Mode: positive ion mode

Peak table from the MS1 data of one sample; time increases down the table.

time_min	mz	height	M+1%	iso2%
16.88	594.587	5.7e1	-	-
16.88	393.307	3.1e1	-	-
16.88	561.508	2.4e1	-	-
16.88	149.026	2.0e1	-	-
16.88	438.403	9.1e0	-	-
16.89	391.295	5.3e1	42	-
16.89	581.575	3.7e1	-	-
16.89	643.588	2.2e1	-	-
16.89	708.657	2.1e1	-	-
16.89	653.629	2.0e1	-	-
16.89	724.691	1.9e1	-	-
16.89	718.724	1.9e1	-	-
16.89	124.087	1.7e1	-	-
16.89	498.492	1.5e1	-	-
16.89	129.992	1.2e1	-	-
16.89	475.395	1.2e1	-	-
16.90	591.562	3.7e1	-	-
16.90	540.552	2.8e1	-	-
16.90	575.528	2.5e1	-	-
16.90	510.504	2.4e1	-	-
16.90	722.669	2.0e1	-	-
16.90	728.695	1.8e1	-	-
16.90	436.341	1.1e1	-	-
16.90	279.155	1.0e1	-	-
16.90	790.789	9.1e0	-	-
16.90	273.173	3.8e1	-	-
16.90	633.609	3.3e1	-	-
16.90	673.638	2.6e1	-	-
16.90	670.629	2.5e1	-	-
16.90	536.522	2.4e1	-	-
16.90	586.526	2.3e1	-	-
16.90	217.109	2.0e1	-	-
16.90	399.296	1.9e1	-	-
16.91	636.637	5.1e1	-	-
16.91	604.573	4.3e1	-	-
16.91	657.602	2.0e1	-	-
16.91	671.630	1.9e1	-	-
16.91	553.549	1.9e1	-	-
16.92	662.644	3.9e1	-	-
16.92	546.504	2.1e1	-	-
16.92	693.695	1.6e1	-	-
16.92	136.028	1.2e1	-	-
16.93	608.604	4.8e1	-	-
16.93	694.685	2.5e1	-	-
16.93	717.670	9.1e0	-	-
16.94	590.571	4.3e1	-	-
16.94	537.533	2.3e1	-	-
16.94	265.972	1.1e1	-	-
16.95	552.555	3.7e1	-	-
16.95	523.492	1.8e1	-	-
16.95	600.535	1.5e1	-	-
16.95	732.739	1.4e1	-	-
16.96	638.655	3.0e1	-	-
16.96	601.543	2.3e1	-	-
16.96	599.512	1.6e1	-	-
16.97	616.585	2.2e1	-	-
16.97	613.550	2.0e1	-	-
16.98	340.784	4.3e1	-	-
16.98	361.323	2.1e1	-	-
16.98	681.621	2.1e1	-	-
16.98	655.582	1.8e1	-	-
16.98	607.488	1.1e1	-	-
16.99	698.660	4.7e1	52	-
16.99	211.173	4.7e1	-	-
16.99	240.237	4.1e1	-	-
16.99	384.362	3.9e1	-	-
16.99	604.579	3.3e1	-	-
16.99	198.187	3.2e1	-	-
16.99	341.306	2.6e1	-	-
16.99	312.192	1.9e1	-	-
16.99	109.103	1.4e1	-	-
17.00	193.163	5.4e1	-	-
17.00	229.206	4.7e1	-	-
17.00	282.286	4.1e1	-	-
17.00	336.329	3.6e1	-	-
17.00	212.202	3.6e1	-	-
17.00	268.265	3.2e1	-	-
17.00	170.157	1.4e1	-	-
17.00	244.200	1.4e1	-	-
17.01	193.160	5.9e1	-	-
17.01	208.174	2.4e1	-	-
17.01	651.657	3.0e1	-	-
17.01	173.133	2.2e1	-	-
17.02	251.190	5.5e1	-	-
17.02	341.543	2.3e1	-	-
17.02	589.527	2.2e1	-	-
17.02	393.308	1.8e1	-	-
17.02	111.021	1.0e1	-	-
17.03	519.458	1.5e1	-	-
17.04	571.492	2.0e1	-	-
17.04	217.110	1.6e1	-	-
17.05	273.174	3.6e1	-	-
17.05	579.571	3.5e1	-	-
17.05	588.557	3.3e1	-	-
17.05	730.738	1.9e1	-	-
17.06	624.637	3.7e1	-	-
17.06	614.551	3.3e1	-	-
17.06	643.596	3.2e1	-	-
17.06	512.519	2.4e1	-	-
17.06	535.496	2.3e1	-	-
17.06	600.544	2.2e1	-	-
17.06	711.638	2.2e1	-	-
17.06	359.234	1.0e1	-	-
17.07	582.598	5.2e1	-	-
17.07	610.630	4.7e1	-	-
17.07	660.632	4.6e1	-	-
17.07	484.492	1.8e1	-	-
17.07	149.024	1.6e1	-	-
17.07	486.515	1.2e1	-	-
17.07	505.461	1.1e1	-	-
17.07	664.670	5.8e1	-	-
17.07	578.570	4.6e1	-	-
17.07	623.620	3.6e1	-	-
17.07	616.577	3.5e1	-	-
17.07	572.514	2.3e1	-	-
17.07	514.551	1.7e1	-	-
17.07	484.476	1.6e1	-	-
17.07	470.481	1.2e1	-	-
17.08	607.595	5.1e1	-	-
17.08	554.561	4.3e1	-	-
17.08	546.507	2.9e1	-	-
17.08	498.505	2.1e1	-	-
17.08	545.473	1.8e1	-	-
17.09	675.657	5.3e1	-	-
17.09	576.547	4.5e1	-	-
17.09	540.550	4.1e1	-	-
17.09	522.505	3.2e1	-	-
17.09	694.715	2.8e1	-	-
17.09	626.640	2.7e1	-	-
17.09	514.527	1.3e1	-	-
17.09	158.973	1.1e1	-	-
17.10	646.622	5.7e1	-	-
17.10	632.612	5.1e1	-	-
17.10	605.580	4.2e1	-	-
17.10	619.585	3.8e1	-	-
17.10	661.624	3.3e1	-	-
17.11	566.564	5.6e1	-	-
17.11	650.652	5.4e1	-	-
17.11	554.550	4.8e1	-	-
17.11	591.559	4.2e1	-	-
17.11	635.618	4.1e1	-	-
17.11	494.478	1.6e1	-	-
17.12	747.523	5.3e1	53	-
17.12	536.515	4.2e1	-	-
17.12	702.665	3.5e1	-	-
17.12	657.607	2.5e1	-	-
17.12	746.729	2.3e1	-	-
17.12	538.536	4.3e1	-	-
17.12	273.174	4.3e1	-	-
17.12	581.574	3.8e1	-	-
17.12	617.583	3.3e1	-	-
17.12	555.561	2.9e1	-	-
17.12	508.488	2.8e1	-	-
17.12	641.584	1.8e1	-	-
17.12	136.023	1.1e1	-	-
17.12	731.476	1.0e1	-	-
17.12	170.098	1.0e1	-	-
17.13	676.667	5.7e1	-	-
17.13	552.546	5.4e1	-	-
17.13	596.605	5.2e1	-	-
17.13	617.569	3.9e1	-	-
17.13	680.472	3.8e1	-	-
17.13	567.560	3.4e1	-	-
17.13	265.966	2.3e1	-	-
17.13	105.957	1.2e1	-	-
17.14	604.567	5.5e1	-	-
17.14	554.565	5.2e1	-	-
17.14	658.623	4.1e1	-	-
17.14	609.615	3.9e1	-	-
17.14	548.516	3.7e1	-	-
17.14	685.205	3.2e1	-	-
17.14	698.220	3.0e1	-	-
17.14	482.482	1.3e1	-	-
17.15	678.678	5.9e1	-	-
17.15	661.640	3.8e1	-	-
17.15	603.555	3.8e1	-	-
17.15	670.623	2.8e1	-	-
17.15	557.468	2.0e1	-	-
17.15	619.428	1.2e1	-	-
17.16	650.657	5.9e1	-	-
17.16	633.597	4.3e1	-	-
17.16	673.622	4.3e1	-	-
17.16	683.638	2.8e1	-	-
17.16	600.543	2.7e1	-	-
17.16	572.500	2.4e1	-	-
17.16	686.196	2.0e1	-	-
17.16	542.561	2.0e1	-	-
17.16	762.751	1.6e1	-	-
17.16	714.208	1.1e1	-	-
17.17	576.554	5.0e1	-	-
17.17	538.526	5.0e1	-	-
17.17	565.542	3.5e1	-	-
17.17	682.635	2.8e1	-	-
17.17	558.505	2.6e1	-	-
17.17	686.205	2.4e1	-	-
17.17	527.537	2.1e1	-	-
17.18	660.645	4.8e1	-	-
17.18	638.653	4.6e1	-	-
17.18	581.587	4.0e1	-	-
17.18	560.530	3.8e1	-	-
